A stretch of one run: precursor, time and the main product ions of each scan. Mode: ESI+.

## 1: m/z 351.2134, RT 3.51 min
[115.056, 11];[143.091, 12];[149.112, 13];
[151.080, 13];[170.126, 13];[172.105, 11];
[178.095, 11];[181.050, 26];[195.098, 16];
[205.125, 18];[227.111, 13];[239.075, 12];
[264.127, 12];[273.080, 12];[315.201, 12];
[317.135, 12];[333.202, 19];[334.206, 12];
[349.157, 13];[349.196, 16];[349.326, 14];
[351.213, 100]

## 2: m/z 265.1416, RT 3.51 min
[99.080, 15];[108.077, 16];[113.067, 16];
[113.963, 15];[135.101, 16];[141.095, 15];
[160.053, 15];[161.096, 15];[166.087, 15];
[172.097, 16];[173.060, 26];[176.100, 17];
[188.065, 17];[191.105, 17];[207.099, 17];
[229.135, 16];[231.137, 19];[235.096, 16];
[241.083, 17];[247.133, 35];[249.147, 26];
[265.140, 100]

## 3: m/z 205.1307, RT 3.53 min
[95.078, 19];[98.989, 10];[107.085, 11];
[119.083, 12];[126.099, 10];[130.088, 10];
[136.090, 13];[137.100, 12];[145.064, 11];
[152.057, 17];[163.116, 12];[165.087, 10];
[167.065, 15];[167.095, 13];[178.068, 13];
[178.115, 18];[185.008, 11];[190.063, 19];
[191.060, 10];[193.076, 13];[203.095, 15];
[205.134, 100]

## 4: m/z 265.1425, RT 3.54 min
[91.055, 16];[117.067, 16];[119.090, 18];
[137.063, 15];[147.082, 29];[159.130, 15];
[163.078, 14];[165.023, 14];[173.063, 14];
[173.094, 13];[175.086, 16];[177.091, 14];
[181.124, 16];[183.085, 15];[186.080, 14];
[189.086, 18];[190.063, 22];[216.081, 14];
[217.086, 18];[247.087, 14];[249.113, 19];
[265.140, 100]

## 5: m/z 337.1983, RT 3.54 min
[158.040, 11];[183.142, 10];[203.072, 10];
[205.075, 10];[208.112, 10];[221.092, 10];
[223.134, 12];[237.096, 12];[237.147, 11];
[243.180, 10];[253.140, 12];[261.146, 17];
[283.084, 10];[301.193, 10];[310.104, 11];
[315.194, 10];[319.150, 12];[319.189, 12];
[327.183, 10];[333.114, 10];[335.182, 22];
[337.198, 100]

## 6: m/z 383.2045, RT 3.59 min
[127.076, 35];[131.082, 24];[133.088, 28];
[137.061, 22];[153.061, 23];[167.109, 23];
[183.101, 30];[185.094, 22];[221.153, 55];
[235.123, 22];[262.156, 22];[267.184, 25];
[268.133, 22];[275.074, 23];[281.134, 32];
[321.215, 25];[323.132, 24];[325.157, 32];
[364.092, 23];[381.186, 72];[381.223, 100];
[383.201, 88]

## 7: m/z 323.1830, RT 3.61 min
[76.077, 17];[116.105, 23];[119.044, 17];
[122.073, 19];[125.098, 25];[133.082, 17];
[138.070, 19];[144.103, 16];[149.097, 16];
[167.106, 26];[201.060, 16];[207.104, 19];
[227.063, 17];[227.258, 19];[256.822, 17];
[289.179, 18];[298.171, 19];[305.175, 41];
[306.214, 26];[307.194, 20];[321.168, 20];
[323.183, 100]

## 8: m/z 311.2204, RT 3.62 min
[91.056, 60];[97.064, 43];[99.044, 68];
[109.066, 48];[110.074, 40];[123.081, 38];
[125.095, 78];[127.116, 38];[135.085, 59];
[149.025, 61];[149.097, 63];[155.108, 100];
[165.089, 42];[230.111, 49];[243.117, 38];
[257.192, 44];[270.199, 46];[275.206, 49];
[277.185, 40];[293.206, 78];[309.168, 62];
[309.207, 39]

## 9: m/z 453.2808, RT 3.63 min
[87.048, 7];[125.100, 7];[132.101, 7];
[133.103, 7];[135.120, 6];[155.104, 6];
[168.097, 6];[169.085, 6];[191.065, 6];
[204.139, 7];[233.112, 7];[250.124, 7];
[278.189, 6];[292.153, 6];[335.149, 10];
[433.257, 11];[435.235, 8];[435.267, 9];
[437.231, 11];[451.224, 26];[451.264, 60];
[453.283, 100]

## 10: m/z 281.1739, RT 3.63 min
[95.089, 27];[97.066, 26];[102.056, 25];
[107.050, 49];[137.056, 36];[150.027, 61];
[155.109, 32];[171.100, 27];[172.123, 27];
[189.092, 25];[203.038, 27];[205.122, 27];
[211.105, 29];[222.117, 28];[223.095, 29];
[223.133, 31];[227.114, 28];[263.132, 36];
[265.150, 30];[274.092, 26];[279.160, 27];
[281.175, 100]

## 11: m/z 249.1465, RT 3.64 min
[100.048, 11];[105.069, 12];[107.048, 10];
[120.109, 12];[123.088, 12];[124.120, 15];
[155.090, 16];[158.080, 15];[159.126, 11];
[172.092, 10];[185.049, 11];[187.080, 11];
[201.134, 14];[205.160, 10];[212.138, 14];
[217.092, 11];[229.099, 10];[233.148, 10];
[234.075, 12];[243.090, 11];[247.080, 12];
[249.146, 100]

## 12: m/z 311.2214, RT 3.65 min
[99.042, 89];[109.099, 62];[125.057, 57];
[133.100, 58];[137.131, 59];[143.110, 88];
[157.089, 60];[163.111, 76];[173.131, 61];
[175.117, 79];[203.142, 72];[206.024, 55];
[207.158, 55];[214.169, 57];[226.967, 61];
[247.071, 100];[249.191, 56];[257.189, 74];
[275.168, 78];[283.098, 62];[302.170, 75];
[309.219, 64]

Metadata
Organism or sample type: Homo sapiens
Acquired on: maXis
Preparation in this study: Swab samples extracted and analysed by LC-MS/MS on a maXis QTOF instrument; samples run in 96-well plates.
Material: skin of right hand
Dataset: Amazon skin and environmental samples
